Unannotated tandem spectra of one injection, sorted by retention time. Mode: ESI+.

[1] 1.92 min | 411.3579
59.0627:12 217.0174:100 293.0002:3 376.2569:3 411.3566:16

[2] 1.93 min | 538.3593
59.0632:10 104.1054:3 124.9985:3 184.0729:3 195.0363:4 258.1104:2 328.9646:3 339.2882:19 397.2972:3 417.1929:2 462.2928:9 478.1888:8 479.5861:3 480.3044:25 480.3430:100 496.1950:3 506.3608:6 518.2578:4 521.2784:2 538.3593:64

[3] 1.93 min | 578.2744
457.2003:87 475.2109:43 518.2538:100 536.2621:2 578.2772:18

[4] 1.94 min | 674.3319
134.9784:3 195.0341:100 262.0782:11 339.2891:40 462.2990:21 474.2771:4 480.3074:32 480.3261:28 480.3447:4 480.3608:25 511.2263:6 518.2474:4 533.3284:3 533.7719:8 533.8019:6 613.1981:4 614.1666:7 614.1924:18 614.2928:9 614.3177:13 614.3421:4 616.1731:83 616.1994:11 657.2651:2

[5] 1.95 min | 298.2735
81.0736:4 93.0738:3 98.9819:2 103.0771:2 118.9204:3 195.0402:2 196.0368:2 196.9169:35 238.0138:7 263.2403:15 274.9736:22 280.2704:4 281.2129:19 281.2534:19 298.2698:100

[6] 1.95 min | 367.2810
59.0632:3 83.0887:2 93.0683:2 95.0831:3 97.0996:4 114.9525:1 115.0759:1 121.0977:1 127.1106:1 135.1187:3 137.0928:1 159.1127:1 173.0774:3 173.0870:2 195.0423:6 203.1446:1 265.2437:1 295.3071:2 307.0174:3 307.9801:3 332.2842:11 349.3156:3 350.2923:1 367.2808:100

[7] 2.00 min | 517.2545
104.1087:24 119.0858:30 161.0206:20 414.2646:19 457.2935:33 458.2769:7 458.2974:59 517.2547:100

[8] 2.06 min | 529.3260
86.1000:3 104.1058:20 116.9640:4 136.9393:7 195.0363:5 203.0441:5 217.0128:17 251.0200:7 316.9987:6 329.2016:4 329.2169:4 335.2286:4 406.9512:9 409.2334:7 433.1865:10 445.2078:2 453.3745:7 469.2898:18 470.2679:100 471.3757:8 486.9391:8 489.2153:8 492.3406:30 494.3684:5 527.6457:11

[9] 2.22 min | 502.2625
161.9670:1 176.9580:1 194.9692:1 332.1117:1 441.2062:28 441.9910:7 444.2731:2 459.2207:16 502.2651:100

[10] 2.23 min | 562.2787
161.9630:4 306.0090:2 441.2050:81 459.2166:34 477.2357:3 502.2603:100 503.2568:5 562.2793:23

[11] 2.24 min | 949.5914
425.2399:3 443.2521:21 464.3224:2 486.2958:100 949.5966:48

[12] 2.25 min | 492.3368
72.0821:1 86.0975:1 125.0030:1 163.0140:2 166.0594:1 181.0266:1 195.0311:1 235.0811:1 251.0448:3 307.1058:6 363.1689:14 419.2295:8 431.2414:3 433.2608:3 433.2805:2 475.2929:13 492.3425:100

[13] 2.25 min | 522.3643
59.0627:15 86.0961:1 104.1156:1 184.0722:9 292.2999:5 310.3123:3 381.3021:2 446.2956:3 462.2074:2 464.3109:40 464.3481:2 522.3627:100

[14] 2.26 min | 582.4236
184.0729:40 506.3610:5 524.3685:100 582.4293:13

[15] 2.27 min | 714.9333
59.0630:2 93.0716:2 227.1237:3 292.2926:9 292.3288:7 398.2658:8 399.2311:2 441.2025:7 446.2855:4 446.3070:24 459.2072:19 459.2233:11 464.3131:100 464.3436:4 502.2474:12 594.4075:3 599.5037:34 612.3961:3 613.2031:9 634.4172:3 634.4456:13 652.4337:19 654.4674:3 655.4426:3 674.4502:3 697.4796:5 697.5067:11 714.9266:11

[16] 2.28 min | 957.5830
443.2487:28 465.3081:58 486.2844:54 487.3189:15 494.3085:59 897.3904:100 897.6124:60 957.5870:62

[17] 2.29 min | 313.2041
59.0626:4 91.0550:32 118.0833:6 119.0856:3 149.0234:36 205.0788:11 221.1605:3 295.1942:100 313.2058:48

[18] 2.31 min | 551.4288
184.0714:7 195.0354:2 295.1944:100 313.2054:38 331.2181:6 413.3308:3 433.0765:3 491.2251:5 551.4321:71

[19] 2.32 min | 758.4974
281.0482:7 341.0185:3 355.0717:7 415.0273:11 441.2076:48 441.9764:5 441.9913:16 459.1989:7 459.2230:5 500.0237:4 502.2602:93 503.0904:2 503.1118:5 538.3051:3 698.2137:12 698.2497:5 698.4160:5 740.5509:4 741.4979:3 758.5018:100

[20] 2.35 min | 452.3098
59.0632:4 133.0993:2 149.0267:1 154.9758:2 155.0137:2 157.1295:1 177.1076:2 198.0555:1 217.1146:1 239.1500:11 280.2986:26 283.1484:2 289.9511:1 295.1907:2 298.3103:15 308.1461:2 310.1651:20 328.1797:12 351.1920:4 378.2800:5 392.1429:1 392.1692:17 392.2201:5 410.1892:11 410.2285:2 411.2417:1 434.3035:17 434.3246:3 435.3674:7 452.3104:100

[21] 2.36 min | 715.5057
59.0622:5 301.2150:6 459.1935:15 459.3525:2 506.2283:4 653.4198:4 655.4189:86 671.3640:2 698.4816:3 715.5061:100

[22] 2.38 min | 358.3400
59.0627:35 152.0610:7 167.0834:3 196.9201:3 215.0275:2 229.0401:3 238.0130:3 247.0487:2 256.9663:15 274.9767:5 297.9413:2 341.0934:100 341.2473:3 358.3413:23

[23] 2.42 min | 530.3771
104.1059:9 131.0065:2 143.0687:2 161.0180:5 336.1242:4 341.2995:5 347.3371:4 427.2773:4 471.3030:48 495.2345:3 530.3799:100

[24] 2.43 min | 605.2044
59.0624:8 217.0166:84 411.0462:81 441.9719:6 605.2072:100

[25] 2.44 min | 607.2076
59.0631:13 104.1049:2 104.1092:3 195.0415:5 217.0178:9 218.0242:3 307.2623:3 377.3083:4 377.3322:3 411.0380:5 412.0415:1 413.2714:1 413.2988:6 415.2161:3 545.2174:3 545.3278:1 547.3549:3 607.2097:100

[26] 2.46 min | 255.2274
55.0575:10 59.0617:28 60.0670:6 79.0569:11 81.0707:4 88.9360:5 93.0687:28 95.0896:28 114.9479:11 115.0531:8 116.9688:89 117.9677:17 118.9727:5 177.1630:3 195.0352:100 195.1356:7 196.0388:34 197.0418:61 219.2189:4 220.2021:4 225.1395:15 227.1993:11 237.1478:15 237.2098:4 240.1609:8

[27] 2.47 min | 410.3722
57.0717:4 59.0625:38 69.0708:3 71.0860:3 112.1194:5 113.1357:6 115.0744:8 121.0304:2 149.0227:100 167.0356:13 195.0390:3 261.1465:8 279.1589:5 320.3038:3 322.3132:9 327.2543:3 328.2313:13 336.1917:3 336.3266:9 337.3260:3 350.0504:4 374.3025:17 375.2853:3 393.2270:42 393.3079:10 393.3847:20 410.3776:73

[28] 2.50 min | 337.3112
55.0557:3 59.0621:33 67.0571:3 69.0741:7 95.0872:5 97.1036:13 98.9706:9 137.0944:4 143.1169:14 201.0439:3 216.9446:4 216.9580:14 217.0188:30 234.9597:24 279.0916:100 319.3044:30

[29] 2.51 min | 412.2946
59.0625:7 217.0177:24 218.0212:24 327.2280:3 376.3180:100 412.2962:79

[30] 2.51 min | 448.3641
59.0632:57 195.0358:17 196.0373:13 253.0900:10 254.0907:9 254.1083:2 372.0512:4 388.2385:3 390.0676:7 406.2473:4 431.1562:3 448.3654:100

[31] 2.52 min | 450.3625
59.0629:24 114.9541:3 116.9674:16 134.9778:3 152.9929:7 195.0349:100 195.0553:2 256.3010:5 321.2061:4 349.1836:3 433.3143:3 433.3393:5

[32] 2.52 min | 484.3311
69.0714:1 101.0566:1 155.0102:1 175.0159:6 196.0406:1 216.0614:2 217.0261:3 231.0760:6 231.1111:1 285.1824:1 310.3188:1 312.3233:2 322.2232:4 341.3029:11 342.3048:13 343.3112:41 355.2023:15 396.1930:2 404.2198:2 411.2639:35 423.2816:1 423.3048:2 425.2767:6 465.3168:1 466.3168:18 466.3731:2 467.3161:4 467.3245:1 484.3315:100

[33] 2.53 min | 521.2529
116.9671:3 116.9755:5 195.0297:7 195.0388:13 217.0181:31 239.0002:100 321.2074:22 322.2024:2 327.2256:29 339.2275:2 403.2070:15 419.1758:3 419.1935:7 460.2353:3 461.1622:5 461.1956:3 461.2314:33 478.2338:8 521.2452:28

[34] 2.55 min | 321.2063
56.9652:1 109.1075:1 149.0221:1 157.0275:1 200.9733:3 218.9758:2 238.9942:2 261.0320:4 278.9908:1 321.2105:100

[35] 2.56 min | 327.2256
59.0623:3 62.0624:7 77.0380:4 91.0619:3 98.9836:4 146.9187:3 152.0629:20 153.0692:7 168.0551:13 175.0007:10 202.0735:1 206.9831:5 215.0231:9 227.0863:1 228.0941:8 229.1080:5 233.0297:9 251.0028:1 251.0509:8 266.9850:3 269.0054:1 309.2217:1 309.2925:10 310.2699:4 327.2244:100

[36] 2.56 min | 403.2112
238.9265:8 240.9115:4 240.9542:2 256.9404:2 280.9295:4 361.1986:10 403.2101:100

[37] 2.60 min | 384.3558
59.0627:65 60.0460:3 71.0856:3 72.0813:3 72.0894:3 84.0815:3 112.1121:10 120.0661:3 123.1164:5 239.2326:2 256.2645:6 288.9321:3 296.2935:74 296.3239:5 297.3233:3 310.3101:57 313.3190:10 327.3403:7 349.3102:4 366.2902:3 367.2376:3 367.3692:100 384.3547:68

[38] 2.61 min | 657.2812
59.0619:3 337.0226:12 393.0879:6 395.0995:3 469.1168:6 474.8876:3 525.1846:28 527.1742:3 527.2036:7 528.1841:6 528.2019:12 553.1557:2 581.2410:49 582.2338:15 583.2349:20 583.2671:22 584.2491:58 597.1718:12 637.3033:45 638.3027:16 639.2834:3 639.3027:22 640.2881:3 640.3146:100 657.2796:44

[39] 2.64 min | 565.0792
195.0356:28 268.9494:5 311.0046:4 329.0095:15 353.0439:3 371.0518:100 400.9264:2 502.8899:4 547.4182:2

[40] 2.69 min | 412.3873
59.0628:63 112.1113:2 149.0220:1 217.0241:2 232.9805:4 323.3176:2 324.3239:1 353.2663:3 377.3431:3 395.3881:2 412.3914:100

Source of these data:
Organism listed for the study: Mus musculus
Genotype: db/m control
Health: control
Material: Sciatic Nerve
Method: positive ion mode
Data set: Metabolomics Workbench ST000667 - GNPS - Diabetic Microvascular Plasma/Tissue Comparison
